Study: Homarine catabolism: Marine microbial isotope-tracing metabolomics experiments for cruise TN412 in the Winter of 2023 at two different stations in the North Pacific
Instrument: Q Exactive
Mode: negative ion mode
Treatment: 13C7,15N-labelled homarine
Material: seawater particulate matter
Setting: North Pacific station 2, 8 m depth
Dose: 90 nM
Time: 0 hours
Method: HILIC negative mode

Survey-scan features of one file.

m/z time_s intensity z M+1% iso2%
210.931 613 1.1e5 - - -
162.838 613 9.1e4 - - -
160.841 613 8.3e4 - - -
174.828 613 7.6e4 - - -
215.033 613 6.8e4 - - -
184.927 613 6.3e4 - - -
74.961 614 1.9e5 - - -
215.009 614 5.4e4 - - -
212.960 614 3.8e4 - - -
187.097 615 7.9e4 - - -
243.100 615 5.1e4 - - -
159.905 616 1.9e5 - - -
151.062 616 7.0e4 - - -
245.086 616 6.7e4 - - -
76.987 617 1.7e5 - - -
91.021 617 1.2e5 - - -
98.035 617 8.6e4 - - -
150.030 617 7.8e4 - - -
191.057 617 5.3e4 - - -
129.030 617 4.4e4 - - -
159.067 618 3.7e5 1 9 -
110.035 618 3.4e5 - - -
90.009 618 3.2e5 - - -
65.997 618 3.2e5 - - -
107.024 618 3.2e5 - - -
147.067 618 3.0e5 - - -
124.051 618 2.7e5 - - -
93.008 618 2.5e5 - - -
116.024 618 2.1e5 - - -
111.055 618 2.0e5 - - -
108.019 618 1.9e5 - - -
172.062 618 1.9e5 - - -
69.008 618 1.8e5 - - -
98.024 618 1.6e5 - - -
125.035 618 1.6e5 - - -
133.040 618 1.4e5 - - -
89.013 618 1.3e5 - - -
187.062 618 1.3e5 - - -
161.046 618 1.2e5 - - -
152.046 618 1.1e5 - - -
140.046 618 1.1e5 - - -
104.024 618 1.1e5 - - -
84.019 618 1.1e5 - - -
138.030 618 1.0e5 - - -
117.020 618 9.7e4 - - -
114.019 618 9.5e4 - - -
96.008 618 9.4e4 - - -
120.019 618 8.7e4 - - -
210.078 618 8.5e4 - - -
172.028 618 8.4e4 - - -
164.046 618 8.3e4 - - -
213.089 618 8.3e4 - - -
79.029 618 7.8e4 - - -
184.062 618 7.6e4 - - -
84.008 618 7.6e4 - - -
162.078 618 7.5e4 - - -
135.030 618 7.4e4 - - -
80.024 618 7.1e4 - - -
132.867 618 7.1e4 - - -
166.062 618 7.1e4 - - -
179.057 618 7.1e4 - - -
174.067 618 6.8e4 - - -
139.050 618 6.8e4 - - -
76.003 618 6.7e4 - - -
137.046 618 5.8e4 - - -
94.040 618 5.7e4 - - -
214.945 618 5.6e4 - - -
115.029 618 5.3e4 - - -
159.031 618 5.3e4 - - -
188.093 618 5.1e4 - - -
186.043 618 4.8e4 - - -
148.062 618 4.7e4 - - -
230.105 618 4.1e4 - - -
97.003 618 4.1e4 - - -
176.046 618 3.9e4 - - -
115.050 618 3.8e4 - - -
111.019 619 1.6e5 - - -
173.046 619 1.4e5 - - -
214.081 619 1.3e5 - - -
137.035 619 1.2e5 - - -
212.948 619 1.0e5 - - -
113.035 619 8.4e4 - - -
123.019 619 7.8e4 - - -
140.872 619 7.3e4 - - -
143.035 619 6.3e4 - - -
160.028 619 6.3e4 - - -
195.044 619 5.3e4 - - -
110.024 619 4.9e4 - - -
72.008 619 4.9e4 - - -
119.048 619 4.7e4 - - -
126.030 619 4.6e4 - - -
242.104 619 4.4e4 - - -
149.054 619 4.4e4 - - -
239.105 619 4.3e4 - - -
165.019 619 4.3e4 - - -
132.899 619 4.0e4 - - -
119.043 619 3.9e4 - - -
116.034 619 3.9e4 - - -
208.934 620 2.8e5 - - -
174.839 620 9.7e4 - - -
135.894 620 9.3e4 - - -
176.836 620 7.8e4 - - -
172.841 620 6.8e4 - - -
232.925 620 5.6e4 - - -
250.922 620 4.9e4 - - -
162.842 620 4.0e4 - - -
76.958 621 8.4e4 - - -
178.062 621 6.2e4 - - -
84.027 621 4.6e4 - - -
165.041 621 4.0e4 - - -
122.035 622 3.1e5 - - -
312.909 622 7.3e4 - - -
193.073 622 5.7e4 - - -
156.997 622 5.5e4 - - -
61.036 622 5.5e4 - - -
188.057 622 5.4e4 - - -
200.057 622 5.3e4 - - -
244.809 622 3.8e4 - - -
272.796 623 5.0e4 - - -
108.936 623 4.7e4 - - -
304.765 623 4.5e4 - - -
93.028 623 4.4e4 - - -
158.035 623 4.3e4 - - -
96.921 624 3.6e5 - - -
270.798 624 1.1e5 - - -
286.912 624 7.3e4 - - -
330.919 624 7.3e4 - - -
61.027 624 5.5e4 - - -
288.909 624 5.0e4 - - -
248.804 624 5.0e4 - - -
137.891 624 4.3e4 - - -
258.921 624 4.2e4 - - -
188.847 625 5.7e4 - - -
152.883 626 1.5e5 - - -
266.804 626 1.1e5 - - -
136.880 626 4.3e4 - - -
150.886 627 1.5e5 - - -
143.045 627 6.3e4 - - -
169.098 627 6.3e4 - - -
268.801 628 1.6e5 - - -
196.064 628 8.9e4 - - -
326.760 628 5.0e4 - - -
170.996 628 4.9e4 - - -
242.104 628 4.0e4 - - -
210.842 629 8.1e4 - - -
154.880 629 6.1e4 - - -
61.017 630 1.8e5 - - -
127.050 630 7.0e4 - - -
328.757 630 5.3e4 - - -
208.845 630 5.2e4 - - -
246.807 630 4.6e4 - - -
100.003 630 3.8e4 - - -
155.011 631 4.1e4 - - -
80.916 632 3.2e5 - - -
61.002 632 1.1e5 - - -
132.019 633 4.2e4 - - -
136.051 634 2.6e5 - - -
74.993 635 2.3e5 - - -
61.027 637 4.0e4 - - -
214.081 638 6.6e4 - - -
198.954 639 3.9e4 - - -
110.925 641 3.9e5 - - -
61.002 641 1.2e5 - - -
72.942 644 2.2e5 - - -
107.036 646 2.7e5 - - -
61.998 646 5.0e4 - - -
246.057 647 2.3e5 1 10 -
253.093 647 6.3e4 - - -
108.039 647 4.6e4 - - -
143.035 647 4.2e4 - - -
151.062 647 4.1e4 - - -
65.997 648 1.9e5 - - -
86.024 648 9.5e4 - - -
111.019 648 8.8e4 - - -
172.028 648 7.6e4 - - -
138.030 648 5.5e4 - - -
137.046 648 4.2e4 - - -
94.004 648 4.0e4 - - -
72.942 649 3.3e5 - - -
291.067 649 2.1e5 1 15 -
98.035 649 4.1e4 - - -
248.053 651 1.2e5 - - -
290.073 651 6.8e4 - - -
99.019 652 7.6e4 - - -
104.024 652 6.3e4 - - -
80.916 653 2.1e5 - - -
217.048 653 1.2e5 - - -
167.012 653 6.5e4 - - -
219.045 653 4.4e4 - - -
135.055 655 4.0e4 - - -
91.029 656 3.8e5 - - -
96.921 656 3.2e5 - - -
131.035 656 3.1e5 1 6 -
136.051 656 2.7e5 - - -
152.046 656 7.0e4 - - -
169.051 656 3.8e4 - - -
120.056 657 3.0e5 1 6 -
90.009 657 2.1e5 - - -
108.019 657 1.2e5 - - -
197.808 658 4.5e4 - - -
167.020 659 1.2e5 - - -
76.987 659 7.8e4 - - -
191.057 659 3.9e4 - - -
96.921 660 2.9e5 - - -
156.041 660 4.9e4 - - -
340.963 661 4.2e4 - - -
338.966 662 5.4e4 - - -
167.078 665 4.7e4 - - -
203.056 667 7.9e4 - - -
74.939 669 2.5e5 - - -
112.984 669 1.8e5 - - -
87.971 670 2.4e5 - - -
140.975 670 2.4e5 - - -
195.976 670 1.9e5 - - -
89.969 670 1.5e5 - - -
123.948 670 6.0e4 - - -
329.483 670 5.1e4 - - -
108.919 670 4.7e4 - - -
106.922 670 4.3e4 - - -
356.983 670 4.0e4 - - -
303.980 670 3.9e4 - - -
142.972 671 2.4e5 - - -
193.979 671 1.5e5 - - -
144.969 671 8.5e4 - - -
462.990 671 4.6e4 - - -
330.482 671 4.0e4 - - -
197.973 672 1.0e5 - - -
112.998 672 9.5e4 - - -
301.983 672 4.9e4 - - -
62.984 672 4.1e4 - - -
117.018 673 2.4e5 - - -
112.985 673 1.9e5 - - -
160.841 673 1.7e5 - - -
162.838 673 1.3e5 - - -
113.923 673 6.7e4 - - -
63.991 673 6.2e4 - - -
125.945 673 5.6e4 - - -
88.003 674 2.1e5 - - -
286.107 675 2.1e5 - - -
236.114 675 1.4e5 - - -
184.007 676 2.4e5 - - -
148.863 676 1.2e5 - - -
87.008 676 9.9e4 - - -
288.104 676 7.2e4 - - -
68.995 676 6.5e4 - - -
250.049 676 4.1e4 - - -
146.866 677 3.6e5 - - -
144.869 677 3.6e5 - - -
126.903 677 1.5e5 - - -
118.050 677 7.0e4 - - -
93.008 678 1.7e5 - - -
114.919 678 1.2e5 - - -
198.078 678 8.9e4 - - -
268.801 678 7.4e4 - - -
152.883 678 6.9e4 - - -
170.913 678 6.5e4 - - -
188.879 678 6.4e4 - - -
225.089 678 6.3e4 - - -
133.059 678 5.6e4 - - -
136.880 678 5.1e4 - - -
72.992 678 5.1e4 - - -
155.035 678 4.2e4 - - -
191.057 678 4.1e4 - - -
116.034 678 3.9e4 - - -
92.959 679 3.1e5 1 11 38
159.905 679 1.7e5 - - -
208.934 679 1.2e5 - - -
150.886 679 1.0e5 - - -
168.916 679 7.2e4 - - -
162.842 679 5.5e4 - - -
168.884 679 4.4e4 - - -
90.970 680 3.9e5 - - -
74.961 680 1.6e5 - - -
136.891 680 1.5e5 - - -
182.930 680 1.2e5 - - -
119.946 680 8.5e4 - - -
108.936 680 7.1e4 - - -
132.867 680 6.0e4 - - -
150.950 680 5.6e4 - - -
176.825 680 5.0e4 - - -
172.829 680 3.5e5 1 8 43
197.808 680 1.4e5 - - -
162.838 680 1.1e5 - - -
195.811 680 7.7e4 - - -
312.131 680 5.3e4 - - -
190.942 680 5.0e4 - - -
76.958 681 6.0e4 - - -
198.924 682 6.1e4 - - -
169.833 682 3.8e4 - - -
129.018 685 3.8e5 1 7 -
85.028 685 1.5e5 - - -
166.054 686 3.5e5 - - -
115.039 686 8.5e4 - - -
210.078 686 5.1e4 - - -
312.902 686 4.5e4 - - -
190.974 688 4.5e4 - - -
61.017 689 2.7e5 - - -
214.080 689 1.0e5 - - -
243.099 690 9.1e4 - - -
330.061 693 4.3e4 - - -
95.975 694 1.2e5 - - -
79.956 694 1.2e5 - - -
110.035 695 2.0e5 - - -
88.039 695 1.6e5 - - -
61.027 695 5.3e4 - - -
142.962 695 5.1e4 - - -
171.006 696 3.4e5 - - -
197.022 696 7.9e4 - - -
165.040 696 4.6e4 - - -
122.035 697 2.9e5 - - -
170.996 697 4.8e4 - - -
256.096 698 1.1e5 - - -
130.027 698 5.4e4 - - -
167.057 698 4.8e4 - - -
100.003 698 4.0e4 - - -
318.096 699 3.0e5 1 11 -
237.124 699 7.7e4 - - -
125.003 699 4.2e4 - - -
210.059 699 4.0e4 - - -
78.958 700 6.5e4 - - -
61.996 702 3.6e5 - - -
71.013 702 3.5e5 - - -
208.934 702 2.3e5 - - -
173.957 702 1.3e5 - - -
174.954 702 9.7e4 - - -
235.953 702 5.5e4 - - -
136.957 702 3.8e4 - - -
77.968 703 7.2e4 - - -
116.006 703 6.2e4 - - -
155.946 703 5.5e4 - - -
96.976 704 2.8e5 - - -
175.062 704 2.2e5 - - -
116.024 704 1.9e5 - - -
190.073 704 1.3e5 - - -
201.078 704 1.0e5 - - -
210.931 704 9.8e4 - - -
232.925 704 9.8e4 - - -
135.055 704 9.7e4 - - -
179.057 704 7.7e4 - - -
92.032 704 7.1e4 - - -
96.984 704 7.1e4 - - -
138.030 704 7.1e4 - - -
158.072 704 6.9e4 - - -
148.062 704 6.3e4 - - -
286.912 704 5.2e4 - - -
200.057 704 4.9e4 - - -
235.121 704 4.1e4 - - -
134.960 705 1.4e5 - - -
194.905 705 1.0e5 - - -
112.039 705 5.2e4 - - -
214.933 705 4.9e4 - - -
321.050 705 4.9e4 - - -
194.939 705 4.7e4 - - -
214.081 706 1.3e5 - - -
78.966 706 7.5e4 - - -
101.023 706 7.0e4 - - -
150.066 707 3.3e5 - - -
110.035 707 3.1e5 - - -
95.024 707 2.8e5 - - -
124.051 707 2.5e5 - - -
76.987 707 2.4e5 - - -
111.055 707 2.1e5 - - -
138.066 707 2.1e5 - - -
172.062 707 1.6e5 - - -
161.046 707 1.5e5 - - -
202.073 707 1.3e5 - - -
173.083 707 1.3e5 - - -
133.040 707 1.3e5 - - -
137.035 707 1.1e5 - - -
210.078 707 1.0e5 - - -
160.062 707 1.0e5 - - -
164.046 707 1.0e5 - - -
184.062 707 9.2e4 - - -
166.061 707 8.9e4 - - -
183.067 707 8.8e4 - - -
123.019 707 8.4e4 - - -
120.019 707 8.1e4 - - -
142.040 707 8.1e4 - - -
114.019 707 7.7e4 - - -
151.062 707 7.4e4 - - -
147.030 707 7.3e4 - - -
228.089 707 7.1e4 - - -
154.061 707 6.0e4 - - -
176.082 707 5.2e4 - - -
110.024 707 5.0e4 - - -
230.105 707 5.0e4 - - -
180.077 707 4.8e4 - - -
93.045 707 4.5e4 - - -
207.089 707 4.4e4 - - -
217.073 707 4.4e4 - - -
187.073 707 4.1e4 - - -
97.003 707 4.0e4 - - -
119.035 707 3.9e4 - - -
82.029 708 3.9e5 - - -
122.035 708 3.8e5 - - -
163.062 708 3.8e5 1 9 -
134.035 708 3.8e5 - - -
118.040 708 3.4e5 - - -
171.067 708 3.3e5 - - -
157.051 708 3.0e5 - - -
